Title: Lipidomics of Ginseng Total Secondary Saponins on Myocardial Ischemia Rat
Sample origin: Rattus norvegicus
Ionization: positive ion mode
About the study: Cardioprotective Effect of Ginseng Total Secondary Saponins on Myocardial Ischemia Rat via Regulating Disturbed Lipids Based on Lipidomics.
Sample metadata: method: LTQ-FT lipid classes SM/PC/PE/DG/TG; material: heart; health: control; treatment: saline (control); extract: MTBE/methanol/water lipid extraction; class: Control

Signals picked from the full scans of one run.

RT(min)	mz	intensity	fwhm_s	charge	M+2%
13.67	837.681	1.8e5	5	1	-
13.67	407.850	6.5e4	5	2	-
13.67	841.715	5.7e4	5	-	-
13.67	870.694	5.5e4	5	1	-
13.67	853.655	4.8e4	5	1	-
13.67	809.585	1.0e4	5	-	-
13.72	622.613	1.6e5	6	1	-
13.72	604.602	4.2e4	5	-	-
13.72	644.595	2.7e4	5	-	-
13.73	842.665	1.6e4	10	-	-
13.75	670.610	4.0e4	6	1	-
13.75	630.618	3.7e4	7	1	-
13.76	648.628	2.0e5	8	1	14
13.76	844.681	4.8e4	5	-	-
13.78	846.615	6.1e4	5	1	-
13.79	682.597	1.2e5	6	1	-
13.79	708.613	6.8e4	6	1	-
13.85	622.576	1.2e5	5	1	-
13.85	643.505	4.6e4	6	1	-
13.87	829.715	1.1e5	7	1	-
13.90	636.628	1.5e5	6	1	10
13.90	658.610	4.4e4	6	1	-
13.91	618.618	3.8e4	6	-	-
13.91	662.644	1.7e4	6	-	-
13.98	809.622	2.7e4	10	1	-
13.98	808.584	1.4e4	4	-	-
13.98	769.557	1.2e4	5	-	-
13.98	702.496	1.1e4	5	-	-
13.99	761.588	1.8e4	4	-	-
13.99	788.617	1.3e4	13	-	-
13.99	764.521	9.4e3	4	-	-
14.07	815.581	4.3e4	11	-	-
14.08	834.587	1.3e5	12	1	-
14.08	650.644	1.2e5	8	1	-
14.08	840.684	4.7e4	7	-	-
14.08	812.537	2.2e4	6	-	-
14.10	817.610	2.5e5	7	1	-
14.11	812.653	6.8e6	7	1	18
14.11	795.628	6.5e5	6	1	19
14.11	406.327	2.0e5	7	2	-
14.13	863.665	1.0e5	7	1	-
14.13	814.576	9.2e4	11	-	-
14.13	813.718	3.4e4	4	-	-
14.14	833.584	2.3e5	11	-	-
14.14	701.494	6.2e4	11	-	-
14.14	813.706	3.2e4	8	-	-
14.28	664.659	3.4e4	7	-	-
14.30	403.233	9.2e3	10	-	-
14.30	680.479	7.2e3	23	-	-
14.33	806.568	1.4e4	8	-	-
14.33	717.465	1.0e4	7	-	-
14.39	794.602	1.0e4	17	-	-
14.39	764.522	1.0e4	18	-	-
14.41	533.527	1.6e4	6	-	-
14.42	768.553	2.3e4	27	-	-
14.42	927.661	1.2e4	13	-	-
14.47	764.675	2.8e4	6	1	-
14.47	783.572	2.1e4	21	-	-
14.47	712.645	1.1e4	5	-	-
14.47	892.741	1.0e4	7	-	-
14.47	590.237	8.4e3	5	-	-
14.47	759.588	7.7e3	7	-	-
14.48	738.660	3.2e4	7	1	-
14.48	816.707	2.5e4	7	1	-
14.48	790.690	1.9e4	5	-	-
14.48	697.541	7.9e3	10	-	-
14.50	918.754	1.3e4	10	-	-
14.50	742.537	7.9e3	6	-	-
14.55	894.754	1.5e5	7	1	19
14.55	842.722	3.3e4	7	1	-
14.55	944.770	2.3e4	10	1	-
14.56	868.738	4.8e4	8	1	-
14.56	915.684	4.0e4	7	1	-
14.56	899.709	2.5e4	6	1	-
14.56	889.668	1.6e4	8	-	-
14.61	788.618	8.6e3	21	-	-
14.61	890.781	8.2e3	6	-	-
14.62	808.584	9.9e3	27	-	-
14.64	784.585	1.4e4	22	1	-
14.64	761.588	9.1e3	10	-	-
14.67	810.626	2.0e4	21	-	-
14.69	793.599	3.3e4	27	-	-
14.69	905.679	1.2e4	12	-	-
14.69	745.557	1.1e4	5	-	-
14.69	681.518	1.0e4	4	-	-
14.70	650.644	8.6e3	11	-	-
14.73	863.691	8.0e4	7	1	-
14.73	885.673	7.8e4	7	1	21
14.73	830.551	8.7e3	12	-	-
14.75	880.717	1.4e6	6	1	22
14.75	901.646	1.3e5	7	1	20
14.75	679.511	1.2e5	38	1	-
14.75	792.595	8.1e4	39	-	-
14.75	931.729	3.8e4	6	1	-
14.75	809.622	3.1e4	20	-	-
14.75	440.358	3.0e4	6	2	-
14.75	696.538	2.9e4	9	-	-
14.75	908.748	2.9e4	5	1	-
14.75	793.557	1.5e4	12	-	-
14.84	734.569	1.4e4	6	-	-
14.85	810.600	9.5e4	29	1	-
14.85	784.585	2.6e4	31	-	-
14.87	920.769	1.2e5	7	1	25
14.87	792.707	7.2e4	5	1	-
14.87	758.568	6.0e4	30	-	-
14.89	818.722	1.2e5	7	1	-
14.89	786.600	9.5e4	30	-	-
14.89	766.691	3.8e4	5	-	-
14.92	896.769	9.3e5	8	1	20
14.92	870.754	4.8e5	9	1	22
14.92	844.738	3.0e5	8	1	19
14.92	946.786	4.4e4	7	1	-
14.95	788.617	2.4e4	16	-	-
14.98	917.699	3.5e4	7	-	-
14.98	871.721	1.9e4	6	-	-
14.99	782.569	7.6e4	22	1	-
15.05	806.568	2.6e4	22	1	-
15.05	834.600	1.6e4	23	-	-
15.07	760.585	5.0e4	31	-	-
15.07	808.584	1.7e4	15	-	-
15.07	880.716	1.7e4	13	-	-
15.07	812.606	1.4e4	19	-	-
15.10	940.773	1.3e4	8	-	-
15.11	787.603	4.9e4	22	-	-
15.11	759.572	3.1e4	29	-	-
15.11	948.801	2.5e4	7	1	-
15.11	761.587	2.2e4	29	-	-
15.11	832.739	2.1e4	8	-	-
15.13	858.754	6.5e4	6	1	-
15.13	813.657	2.7e4	20	-	-
15.13	785.588	1.8e4	11	-	-
15.14	901.724	1.1e4	12	-	-
15.17	884.770	3.1e4	8	1	-
15.17	943.715	1.7e4	9	-	-
15.19	922.785	1.3e5	15	1	-
15.22	701.493	2.4e4	20	-	-
15.22	792.553	1.4e4	18	1	-
15.24	806.722	1.4e4	5	-	-
15.27	944.718	1.5e4	5	-	-
15.30	948.801	3.6e4	10	1	-
15.34	820.738	3.4e5	8	1	15
15.34	794.722	5.2e4	11	-	-
15.34	878.728	4.4e4	11	-	-
15.34	436.385	4.2e4	10	-	-
15.34	851.709	2.2e4	15	-	-
15.36	846.754	6.6e5	8	1	16
15.36	893.698	9.2e4	13	1	-
15.37	872.769	1.5e6	9	1	20
15.37	867.683	2.5e4	12	-	-
15.37	899.750	2.5e4	8	-	-
15.40	877.725	5.7e4	13	-	-
15.40	903.740	4.4e4	10	-	-
15.42	898.785	1.4e6	10	1	16
15.42	904.744	4.2e4	8	-	-
15.42	809.622	3.6e4	13	-	-
15.42	449.392	3.6e4	6	-	-
15.46	919.714	6.8e4	10	1	-
15.52	811.603	2.0e4	23	-	-
15.54	758.568	2.2e4	26	-	-
15.54	760.585	2.2e4	20	-	-
15.56	950.816	2.6e4	7	1	-
15.56	783.572	1.5e4	18	-	-
15.60	834.753	4.4e4	10	1	-
15.60	787.603	2.0e4	19	-	-
15.62	855.684	9.7e3	8	-	-
15.63	860.769	7.5e4	9	1	15
15.63	907.715	1.4e4	9	-	-
15.65	886.785	6.6e4	9	1	-
15.66	881.699	1.5e4	11	-	-
15.68	808.739	1.6e4	10	-	-
15.68	912.802	1.0e4	5	-	-
15.70	924.801	1.1e5	10	1	17
15.70	945.730	2.2e4	10	-	-
15.70	929.756	1.4e4	7	1	-
15.71	792.552	1.4e4	15	1	-
15.74	815.581	1.2e4	10	-	-
15.76	701.493	2.4e4	11	1	-
15.76	813.658	1.9e4	20	-	-
15.76	946.734	1.4e4	10	-	-
15.76	744.553	1.0e4	8	-	-
15.77	808.582	8.6e3	10	-	-
15.79	768.553	1.5e4	15	-	-
15.85	869.699	6.8e4	10	-	-
15.85	853.725	5.3e4	12	1	-
15.85	796.738	3.2e4	7	-	-
15.85	809.621	2.6e4	15	-	-
15.87	822.754	1.6e5	12	-	-
15.90	848.769	8.7e5	12	1	16
15.90	870.702	3.5e4	7	-	-
15.91	823.757	9.7e4	11	1	-
15.91	879.740	6.4e4	15	1	-
15.91	874.855	1.7e4	5	-	-
15.93	875.788	8.7e5	11	-	-
15.93	877.794	6.4e4	9	-	-
15.94	874.748	4.4e4	10	1	-
15.94	925.796	2.4e4	8	-	-
15.96	437.392	2.5e4	13	-	-
15.97	874.785	1.4e6	12	-	-
15.97	900.800	1.1e6	11	1	19
15.97	876.792	2.9e5	10	-	-
